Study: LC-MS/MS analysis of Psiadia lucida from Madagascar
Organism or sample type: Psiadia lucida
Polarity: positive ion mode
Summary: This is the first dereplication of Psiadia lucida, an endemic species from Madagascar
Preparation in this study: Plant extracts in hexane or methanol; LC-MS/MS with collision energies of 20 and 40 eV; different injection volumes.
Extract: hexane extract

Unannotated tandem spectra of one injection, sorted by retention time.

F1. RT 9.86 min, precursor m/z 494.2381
67.0545:50 69.0699:45 81.0700:66 91.0540:68 93.0697:75 95.0860:80 105.0701:100 107.0858:69 109.1018:55 119.0847:56 120.0809:79 121.1007:70 131.0858:46 133.1010:51 147.1172:52 153.0075:74 159.1176:50 406.2568:56

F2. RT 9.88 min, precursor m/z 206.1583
53.0385:16 55.0543:29 56.9648:100 67.0542:20 77.0380:17 79.0543:24 81.0697:29 84.9594:45 91.0540:64 93.0704:25 94.0651:48 95.0848:16 105.0703:45 119.0851:25 120.9806:25 128.0614:19 138.9912:73 153.0069:24

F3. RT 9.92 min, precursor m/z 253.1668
55.0545:61 67.0543:35 69.0701:39 79.0544:34 81.0697:39 91.0543:65 93.0699:44 95.0854:29 105.0703:100 107.0859:54 119.0857:79 121.1016:22 131.0856:28 133.1013:46 145.1012:32 147.1174:29 163.0575:23 177.0736:19

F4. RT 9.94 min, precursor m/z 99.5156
53.0392:5 54.0348:4 55.9347:14 55.9804:4 55.9863:4 56.9648:100 57.9351:85 58.0654:3 59.9308:36 70.0124:3 81.9609:3 88.0239:6 89.9620:5 92.9855:9 93.9559:9 95.9542:3 96.9792:5 97.9895:3

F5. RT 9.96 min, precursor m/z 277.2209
55.0544:49 57.0705:17 67.0545:95 69.0699:24 79.0541:49 81.0699:100 91.0544:50 93.0698:66 95.0856:73 105.0697:59 107.0854:36 108.0813:41 109.1010:25 119.0857:29 121.1007:16 131.0858:25 194.0211:96 219.0572:20

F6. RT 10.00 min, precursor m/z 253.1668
55.0544:62 57.0701:18 67.0542:46 69.0699:58 79.0542:39 81.0699:37 91.0541:75 93.0696:45 95.0854:33 105.0368:18 105.0700:100 107.0853:66 109.1012:20 119.0856:87 121.1016:27 133.1012:37 145.1008:18 147.1170:30

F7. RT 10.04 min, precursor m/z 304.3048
55.0547:9 56.9651:6 58.0654:24 67.0540:7 69.0701:7 79.0540:7 81.0703:11 91.0542:100 92.0578:9 93.0702:11 95.0855:10 105.0695:10 107.0861:9 119.0859:9 131.0861:6 133.1006:7 145.1010:7 212.2361:8

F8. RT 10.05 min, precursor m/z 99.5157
44.9804:3 55.0539:4 55.9351:7 56.9653:98 57.9348:100 58.0291:3 59.0615:6 59.9306:35 61.9274:5 71.9513:9 72.9368:4 74.9759:5 88.0229:9 89.9489:3 92.9468:6 92.9865:11 93.9557:18 97.9465:4

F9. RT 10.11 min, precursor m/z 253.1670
55.0546:83 58.9951:23 67.0543:47 69.0701:55 79.0543:43 81.0699:48 87.0267:23 91.0543:72 93.0701:53 95.0856:36 105.0376:29 105.0701:86 107.0858:69 109.1019:26 119.0858:100 121.1014:40 133.1016:41 147.1173:28

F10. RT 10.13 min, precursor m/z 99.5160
53.9392:2 55.9341:3 56.0500:2 56.9647:100 57.0354:3 57.9349:64 59.0613:3 59.9304:22 62.9900:3 70.9955:2 71.9521:3 74.9762:3 78.9864:2 88.0267:3 92.9855:9 93.9543:3 97.0075:3 97.0271:2

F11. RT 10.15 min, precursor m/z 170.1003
55.0543:20 56.9653:45 65.0387:27 67.0542:15 91.0544:40 93.0573:100 97.0081:15 115.0539:82 125.9833:18 128.0624:95 129.0693:25 136.0458:33 138.9918:21 141.0702:54 152.0636:32 153.0699:36 154.0753:15 155.0601:15

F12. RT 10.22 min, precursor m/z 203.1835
55.0545:29 56.9653:22 67.0543:31 79.0542:42 81.0701:31 84.9596:14 91.0543:97 93.0700:24 95.0855:13 103.0543:13 105.0702:100 115.0539:16 117.0703:37 119.0857:45 131.0860:18 133.1013:14 138.9921:25 145.1013:18

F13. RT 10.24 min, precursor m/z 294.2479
55.0178:21 55.0548:55 56.9650:19 57.0702:20 67.0545:67 69.0701:51 79.0548:54 81.0699:100 91.0546:50 93.0699:68 95.0858:47 105.0697:69 107.0856:36 109.0647:23 109.1020:21 119.0857:43 131.0859:18 137.0599:55

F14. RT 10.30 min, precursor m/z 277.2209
53.0389:14 55.0545:44 67.0543:38 69.0698:22 77.0384:14 79.0544:88 81.0699:31 91.0541:76 93.0698:100 95.0496:10 95.0852:17 105.0700:28 107.0862:26 109.1010:8 119.0855:14 121.1015:9 133.1012:8 194.0210:23

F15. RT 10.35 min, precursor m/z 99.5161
51.0228:3 53.0382:3 55.9348:5 56.0496:8 56.9649:76 57.9349:100 58.0298:4 58.9965:3 59.0611:5 59.9305:40 61.9291:7 72.9372:4 74.9754:5 77.0079:3 82.0574:4 92.9865:6 93.9565:9 95.9517:4

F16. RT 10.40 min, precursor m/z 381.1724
55.0181:34 67.0544:39 79.0545:47 81.0702:73 91.0541:100 93.0702:49 95.0857:42 105.0704:67 107.0489:34 115.0544:38 119.0859:42 128.0622:54 129.0700:52 131.0861:37 141.0699:52 155.0860:33 378.3142:39 379.3189:62

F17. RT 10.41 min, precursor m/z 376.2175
55.0546:56 67.0543:56 79.0545:45 81.0699:67 91.0548:100 93.0700:81 95.0853:39 105.0698:68 107.0862:49 115.0546:52 119.0855:42 121.1013:42 128.0621:63 131.0855:35 133.1009:39 141.0704:36 252.1743:34 264.1755:36

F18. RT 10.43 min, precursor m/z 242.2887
55.0178:11 55.0545:32 56.9650:23 57.0701:100 67.0547:25 71.0861:11 79.0550:13 81.0694:20 91.0538:24 93.0696:17 95.0865:11 105.0708:14 107.0849:11 115.0538:13 119.0854:11 138.9914:15 151.9851:11 153.0071:15

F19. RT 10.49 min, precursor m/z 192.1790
53.0387:29 55.0543:11 56.9652:10 57.0700:91 62.9292:11 77.0385:15 79.0544:10 91.0541:16 93.0569:44 94.0650:100 95.0490:17 95.0682:8 105.0448:19 105.0700:10 107.0488:13 108.9042:8 115.0545:6 121.9666:12

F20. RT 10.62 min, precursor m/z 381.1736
55.0539:27 67.0549:15 69.0701:17 81.0699:29 91.0538:29 93.0697:20 95.0853:26 105.0696:23 107.0859:17 119.0858:16 177.1513:15 238.1588:42 252.1739:100 253.1800:44 266.1902:72 280.2056:66 308.2359:31 310.2513:14

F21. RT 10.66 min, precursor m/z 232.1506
55.0543:83 56.9644:66 67.0549:49 69.0705:24 79.0545:54 81.0699:54 91.0541:95 93.0700:48 95.0853:84 105.0706:100 107.0854:27 115.0541:40 117.0698:31 119.0852:75 128.0620:30 129.0698:36 143.0847:31 152.0230:35

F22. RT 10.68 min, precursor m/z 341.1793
55.0182:26 55.0544:63 67.0544:29 79.0542:38 91.0542:74 105.0700:22 115.0545:38 117.0704:23 128.0623:100 129.0698:63 141.0701:59 153.0698:40 154.0772:23 155.0855:35 157.0652:26 165.0700:33 167.0854:24 178.0779:26

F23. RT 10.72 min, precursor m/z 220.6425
55.0545:45 56.9650:51 67.0543:42 69.0697:28 79.0543:53 81.0700:53 91.0545:91 93.0693:41 95.0853:33 98.9755:31 105.0700:100 107.0854:43 117.0702:29 119.0857:52 128.0627:20 131.0855:25 153.0072:42 178.0780:21

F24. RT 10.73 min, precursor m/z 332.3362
55.0546:21 57.0700:9 58.0652:29 67.0545:20 69.0695:10 79.0539:13 81.0695:27 91.0544:100 92.0573:10 93.0701:14 95.0857:31 105.0699:20 107.0858:12 109.1020:9 119.0861:18 121.1014:16 240.2692:14 315.0792:9

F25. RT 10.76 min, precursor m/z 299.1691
53.0388:10 55.0181:28 55.0545:100 67.0543:15 69.0700:10 79.0542:11 83.0856:12 89.0387:17 91.0543:39 103.0545:9 115.0546:30 128.0623:40 129.0694:14 141.0704:21 152.0625:9 153.0701:17 155.0855:8 165.0703:11

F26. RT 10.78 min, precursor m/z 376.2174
55.0182:42 55.0545:100 67.0545:23 69.0700:18 79.0543:18 83.0856:54 91.0541:42 93.0700:20 103.0542:12 115.0545:26 128.0622:34 129.0698:27 141.0700:24 153.0701:17 154.0776:12 155.0857:18 165.0702:12 167.0854:12

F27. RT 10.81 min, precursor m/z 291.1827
55.0544:16 69.0699:100 73.0649:17 119.0857:9 129.0699:11 143.0855:14 144.0934:23 148.0339:10 156.0938:12 157.1009:15 162.0499:9 163.0574:12 171.1168:42 172.1221:8 175.0575:13 176.0646:8 177.0726:10 189.0734:23

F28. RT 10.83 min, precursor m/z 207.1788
53.0385:17 55.0545:79 56.9652:42 67.0543:62 69.0699:31 79.0541:70 81.0699:59 83.0495:42 91.0539:90 92.0577:19 93.0691:61 95.0497:21 95.0854:60 105.0700:67 107.0852:26 109.0653:25 119.0857:21 123.0808:100

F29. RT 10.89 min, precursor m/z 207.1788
53.0388:28 55.0186:15 55.0546:71 67.0545:60 69.0703:33 79.0539:46 81.0700:53 82.0734:12 83.0490:53 91.0541:73 93.0698:57 95.0498:28 95.0857:55 105.0698:67 107.0850:18 109.0649:21 119.0855:25 123.0804:100

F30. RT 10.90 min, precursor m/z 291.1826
55.0545:44 67.0544:36 69.0701:72 79.0543:33 81.0701:67 93.0703:62 95.0856:100 105.0700:50 107.0855:82 109.1016:62 119.0858:63 121.1012:69 133.1014:36 135.1172:62 145.1016:42 149.1326:33 159.1172:37 191.1797:41

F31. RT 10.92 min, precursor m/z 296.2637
55.0545:80 67.0544:100 69.0699:45 71.0855:45 79.0543:80 81.0334:24 81.0701:72 83.0492:37 91.0542:63 93.0698:89 95.0492:24 95.0858:51 97.0646:17 105.0703:29 107.0857:23 109.1014:21 119.0858:18 151.1123:18

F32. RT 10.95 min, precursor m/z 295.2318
55.0544:72 57.0702:15 67.0543:100 69.0699:37 71.0858:44 79.0543:65 81.0334:23 81.0699:65 83.0490:36 91.0544:48 93.0699:69 95.0492:18 95.0856:51 97.0650:19 105.0701:28 107.0858:23 109.1012:17 151.1121:18

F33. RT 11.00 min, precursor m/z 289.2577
45.0340:34 55.0544:26 57.0699:27 67.0543:24 69.0701:27 81.0699:26 91.0546:25 93.0706:19 95.0852:32 105.0700:25 107.0854:36 109.1010:25 119.0861:21 121.1007:23 131.0856:16 135.1171:20 180.0806:100 181.0848:19

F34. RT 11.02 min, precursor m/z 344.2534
55.0546:60 57.0701:58 67.0544:67 69.0701:47 79.0546:41 81.0698:100 91.0542:45 93.0695:71 95.0860:68 105.0343:57 105.0697:75 107.0864:58 109.1014:57 119.0857:44 121.1022:43 133.1012:41 163.0754:35 342.3138:46

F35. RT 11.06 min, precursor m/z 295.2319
53.0388:42 55.0181:17 55.0546:63 57.0701:11 67.0543:69 69.0698:41 79.0542:44 81.0336:100 81.0700:62 83.0493:18 91.0544:28 93.0700:26 95.0492:32 95.0857:20 105.0699:17 107.0860:13 109.0647:11 137.0603:15

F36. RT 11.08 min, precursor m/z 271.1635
57.0448:10 57.0702:20 79.0541:5 91.0546:3 93.0703:3 95.0853:4 105.0701:3 106.0660:9 107.0858:4 117.0120:22 154.0653:5 159.0343:18 166.0655:4 167.0734:41 168.0778:4 180.0812:100 181.0846:9 243.0902:4

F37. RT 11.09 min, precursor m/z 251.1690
55.0545:36 67.0547:34 69.0700:24 79.0545:39 81.0699:51 91.0540:100 93.0699:51 95.0859:41 105.0697:93 107.0854:62 117.0704:24 119.0857:83 121.1011:25 131.0856:36 133.1014:39 147.1172:28 189.0910:24 205.1227:24

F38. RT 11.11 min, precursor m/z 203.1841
53.0387:13 55.0545:51 67.0544:42 69.0700:20 79.0543:44 81.0698:28 91.0542:92 93.0700:25 95.0854:18 103.0544:15 105.0698:100 115.0545:13 117.0698:34 119.0857:57 129.0698:14 131.0857:21 133.1010:22 145.1011:28

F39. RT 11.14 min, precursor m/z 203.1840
53.0388:11 55.0545:38 67.0543:35 69.0700:14 79.0543:27 81.0700:24 91.0542:78 93.0700:21 95.0853:13 103.0542:14 105.0699:100 106.0737:10 115.0546:11 117.0701:24 119.0858:47 131.0859:18 133.1014:16 145.1011:25

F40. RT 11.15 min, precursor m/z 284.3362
55.0545:18 57.0703:35 58.0656:10 60.0809:100 67.0545:13 69.0698:10 81.0702:9 91.0539:13 95.0857:11 105.0698:17 107.0859:9 119.0860:15 157.0884:20 165.0733:34 170.0968:11 180.0812:23 184.1118:18 284.3323:23

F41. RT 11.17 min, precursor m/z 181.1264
53.0382:38 55.0543:46 56.9654:22 67.0537:41 79.0546:41 83.0486:20 91.0542:74 95.0496:100 105.0700:24 108.9585:30 109.0654:26 115.0542:54 118.9438:20 136.9549:29 152.0614:48 153.0697:32 165.0706:27 178.0787:25

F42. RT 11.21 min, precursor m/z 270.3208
55.0547:19 57.0704:41 67.0542:14 69.0701:8 71.0853:11 79.0537:12 81.0696:17 91.0538:12 93.0703:13 95.0856:12 105.0700:13 106.0645:13 107.0859:14 117.0699:9 119.0856:11 121.1020:8 167.0738:37 180.0809:100

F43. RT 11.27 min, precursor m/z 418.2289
55.0543:19 57.0699:39 79.0543:21 81.0700:28 91.0547:43 93.0695:21 95.0859:29 105.0699:23 107.0861:20 117.0702:19 128.0621:29 129.0701:38 141.0711:21 153.0703:35 155.0856:55 165.0699:26 171.1383:100 183.0801:25

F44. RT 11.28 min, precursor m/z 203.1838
53.0388:13 55.0545:24 67.0544:31 79.0544:36 81.0696:31 91.0544:78 93.0702:23 95.0852:14 105.0702:100 115.0549:15 117.0699:24 119.0858:38 128.0616:13 129.0704:19 130.0775:13 131.0858:19 143.0857:13 145.1016:21

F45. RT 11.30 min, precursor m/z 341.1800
55.0544:24 57.0701:40 67.0544:22 69.0703:21 71.0861:14 81.0696:27 91.0538:21 93.0696:15 95.0856:30 105.0696:16 106.0649:13 107.0854:17 109.1017:15 119.0857:16 121.1013:12 129.0707:12 283.2630:100 284.2669:21

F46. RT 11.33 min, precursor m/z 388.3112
59.0494:21 81.0699:41 85.0647:25 93.0699:38 95.0856:70 107.0857:31 109.1015:23 119.0858:35 121.1014:65 133.1014:39 135.1172:23 149.1327:32 159.1169:33 175.1483:99 177.1275:26 189.1638:50 217.1587:56 235.1691:100

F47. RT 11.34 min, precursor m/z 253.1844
55.0545:39 67.0543:28 69.0698:33 79.0541:53 81.0699:100 85.0646:32 91.0545:59 93.0697:91 95.0859:58 105.0701:61 107.0858:67 109.0650:19 119.0856:57 121.1013:33 133.1012:41 167.0524:19 178.0445:33 193.0685:42

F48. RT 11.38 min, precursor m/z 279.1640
55.0544:50 57.0701:23 67.0546:55 69.0699:36 79.0545:28 81.0698:53 91.0544:36 93.0702:30 95.0855:28 105.0705:24 107.0861:16 109.1007:14 119.0868:21 121.0289:22 137.0706:12 149.0236:100 194.0209:79 219.0573:25

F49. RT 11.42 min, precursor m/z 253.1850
55.0543:44 67.0543:34 69.0700:30 79.0543:50 81.0700:100 85.0648:37 91.0543:63 93.0698:88 95.0854:56 105.0701:66 107.0857:77 109.0649:27 119.0857:71 121.1016:46 133.1013:53 135.1175:23 178.0448:38 193.0686:43

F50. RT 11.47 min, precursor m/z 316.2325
55.0543:35 67.0538:24 69.0702:28 79.0543:22 81.0698:21 91.0539:38 93.0707:26 95.0861:27 105.0697:33 106.0655:68 107.0852:29 119.0851:20 160.1120:19 171.1174:18 176.1437:100 203.0882:22 217.1042:30 273.1670:26

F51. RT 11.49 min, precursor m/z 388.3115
81.0701:40 85.0646:37 93.0700:36 95.0859:58 105.0703:41 107.0857:59 119.0854:57 121.1010:50 133.1018:59 147.1172:31 149.1327:27 157.1014:32 159.1173:90 173.1333:37 175.1483:36 217.1588:26 235.1696:39 373.3222:100

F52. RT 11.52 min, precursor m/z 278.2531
55.0545:26 57.0702:7 67.0544:100 69.0699:15 79.0543:30 81.0700:74 91.0543:15 93.0698:28 95.0860:53 105.0702:11 107.0858:13 109.1015:16 119.0860:10 121.1013:9 145.1007:6 149.0230:9 194.0215:21 219.0561:7

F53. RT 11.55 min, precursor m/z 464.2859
81.0700:63 91.0544:42 93.0699:55 95.0848:35 105.0709:57 109.1012:37 117.0702:37 119.0862:38 131.0857:92 143.0851:44 170.0730:82 193.1002:37 207.1172:48 225.1282:89 227.2013:97 275.1423:58 295.1455:36 369.2216:100

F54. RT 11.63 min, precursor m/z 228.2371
55.0181:6 55.0547:37 57.0339:7 57.0702:100 58.0736:6 67.0544:10 69.0697:13 71.0858:6 72.0442:12 74.0602:15 79.0548:6 81.0703:9 88.0759:28 91.0544:5 93.0573:10 102.0917:18 134.0966:46 135.1000:7

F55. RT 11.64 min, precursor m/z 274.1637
55.0544:5 69.0702:5 79.0541:8 91.0541:6 93.0570:7 103.0540:5 105.0701:33 165.0710:6 167.0731:19 175.0582:4 176.0660:11 177.0726:7 180.0808:35 181.0859:7 182.0967:100 183.0996:15 194.0219:9 219.0836:8

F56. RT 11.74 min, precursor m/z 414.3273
45.0339:43 57.0701:49 71.0857:72 81.0698:13 85.1013:25 89.0599:42 91.0544:11 93.0694:30 95.0853:13 105.0703:14 107.0853:13 119.0857:12 121.0649:100 121.1013:11 130.1229:11 133.0856:14 165.0924:16 247.2047:12

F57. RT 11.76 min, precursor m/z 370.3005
57.0703:17 71.0861:6 105.0699:7 107.0858:6 123.0807:8 133.1016:9 135.0444:6 135.0808:28 135.1172:8 149.0964:9 151.1120:6 163.1119:16 175.0754:38 175.1120:7 191.1067:100 191.1432:60 192.1101:12 192.1464:9

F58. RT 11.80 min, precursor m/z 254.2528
55.0179:10 55.0545:100 57.0701:53 67.0541:11 69.0701:63 71.0858:8 79.0545:14 81.0701:18 83.0856:26 86.0601:10 91.0543:12 93.0700:18 95.0857:14 97.0647:8 97.1011:9 100.0754:7 107.0860:11 121.1011:7

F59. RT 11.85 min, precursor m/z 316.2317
55.0546:31 67.0540:16 79.0543:18 81.0699:15 88.0216:100 90.0168:12 91.0544:32 93.0703:21 94.0648:12 95.0857:24 105.0695:29 107.0867:19 115.0552:22 119.0853:20 121.1013:16 133.1006:13 141.0702:13 228.1741:14

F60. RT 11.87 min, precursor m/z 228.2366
53.0381:7 55.0546:100 57.0701:18 65.0392:11 67.0543:51 69.0698:18 81.0696:48 91.0541:24 93.0700:24 95.0852:44 105.0697:24 109.1010:10 115.0555:10 130.0640:7 131.0873:8 133.0995:10 142.0820:8 184.0973:7

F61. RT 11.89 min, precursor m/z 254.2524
55.0180:15 55.0545:100 57.0702:50 67.0539:20 69.0701:57 72.0446:13 79.0544:18 81.0699:33 83.0855:20 91.0539:22 93.0702:22 95.0853:21 97.0653:9 105.0702:16 107.0860:16 109.1015:10 115.0548:11 119.0859:15

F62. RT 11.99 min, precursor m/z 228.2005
53.0386:5 55.0545:100 56.0580:6 57.0338:5 57.0701:10 65.0387:4 67.0544:81 68.0580:5 69.0700:20 79.0544:19 81.0699:53 82.0734:5 83.0855:6 91.0538:7 93.0704:11 95.0856:53 105.0696:4 109.1012:8

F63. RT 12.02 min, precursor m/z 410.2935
188.1435:8 200.1438:9 201.1508:15 202.1582:12 214.1588:6 215.1660:8 216.1745:8 230.1892:11 244.2057:23 245.2119:9 258.2212:90 259.2246:20 270.2214:7 272.2366:38 273.2414:6 286.2523:7 300.2682:100 301.2715:22

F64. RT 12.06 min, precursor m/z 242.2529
55.0547:59 57.0703:100 67.0553:24 69.0697:19 79.0545:20 81.0703:17 88.0752:25 91.0545:57 93.0698:32 105.0696:40 115.0547:32 116.0579:25 119.0861:30 128.0615:53 129.0662:39 154.0752:21 186.0915:26 200.1074:24

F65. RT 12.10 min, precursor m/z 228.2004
53.0388:6 55.0544:100 57.0336:10 57.0703:17 67.0545:88 68.0581:5 69.0702:19 70.0741:5 79.0545:26 81.0697:52 83.0860:6 85.0641:6 91.0545:9 93.0706:14 95.0856:52 105.0700:7 107.0849:4 109.1008:10

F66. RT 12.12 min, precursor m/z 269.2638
55.0546:18 56.0496:87 57.0701:53 58.0653:39 67.0544:10 69.0699:20 72.0443:13 81.0699:15 91.0543:14 101.0710:100 105.0701:24 119.0860:17 131.0868:16 133.1027:11 145.1007:23 157.1014:13 159.1174:12 171.1178:13

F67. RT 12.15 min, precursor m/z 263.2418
55.0546:56 59.0493:47 67.0541:85 69.0703:39 79.0549:31 81.0702:100 91.0542:63 93.0704:42 95.0864:66 105.0700:91 107.0865:42 109.1012:40 119.0857:52 121.1014:37 131.0849:45 143.0863:26 145.1014:36 147.1187:31

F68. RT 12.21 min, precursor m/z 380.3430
45.0338:100 55.0548:10 57.0700:97 69.0706:9 71.0854:53 81.0705:12 83.0855:9 85.1006:20 88.0210:8 89.0595:92 93.0690:7 95.0863:15 105.0698:7 107.0700:8 107.0850:8 119.0856:6 133.0858:14 309.1483:8

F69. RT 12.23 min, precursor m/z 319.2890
55.0548:52 57.0698:71 69.0698:66 81.0704:40 91.0539:39 93.0706:46 95.0856:81 105.0699:55 107.0854:58 119.0863:85 121.1017:61 131.0859:36 133.1007:100 145.1016:80 147.1170:68 159.1165:92 173.1327:57 187.1495:48

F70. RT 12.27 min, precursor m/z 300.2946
55.0544:32 57.0700:68 62.0602:100 67.0540:18 69.0699:13 71.0859:24 81.0699:16 91.0546:17 95.0854:20 106.0651:10 115.0544:14 128.0621:19 130.0653:14 144.0808:12 172.0759:53 173.0808:12 186.0913:10 200.1437:21

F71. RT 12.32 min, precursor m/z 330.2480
55.0541:24 57.0702:28 69.0696:18 79.0541:32 81.0700:22 88.0214:100 91.0533:15 93.0699:23 95.0861:23 105.0699:35 107.0854:28 109.1020:19 117.0696:15 119.0866:15 121.1008:30 133.1020:21 145.1044:18 159.1159:23

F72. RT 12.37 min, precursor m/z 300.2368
55.0180:32 55.0545:100 67.0541:41 69.0699:27 81.0698:29 89.0383:25 91.0544:54 115.0544:47 128.0622:74 129.0690:30 141.0700:37 153.0698:29 172.0755:100 186.0914:33 198.0915:54 200.1435:27 230.1532:23 242.1548:24

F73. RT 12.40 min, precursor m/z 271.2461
55.0546:35 67.0543:31 69.0698:64 81.0698:33 91.0540:34 95.0853:26 105.0699:75 107.0855:28 117.0699:28 119.0853:63 131.0858:47 133.1015:37 144.0928:28 145.1012:63 157.1015:25 159.1170:53 167.0728:38 180.0808:100

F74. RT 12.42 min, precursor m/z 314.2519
55.0549:29 57.0706:13 70.0659:23 71.0850:12 93.0701:14 104.0499:13 105.0703:16 106.0638:22 107.0685:18 144.0803:15 157.1015:13 170.0963:21 198.0918:83 199.0938:25 210.1301:13 255.1587:22 256.1650:15 312.2317:100
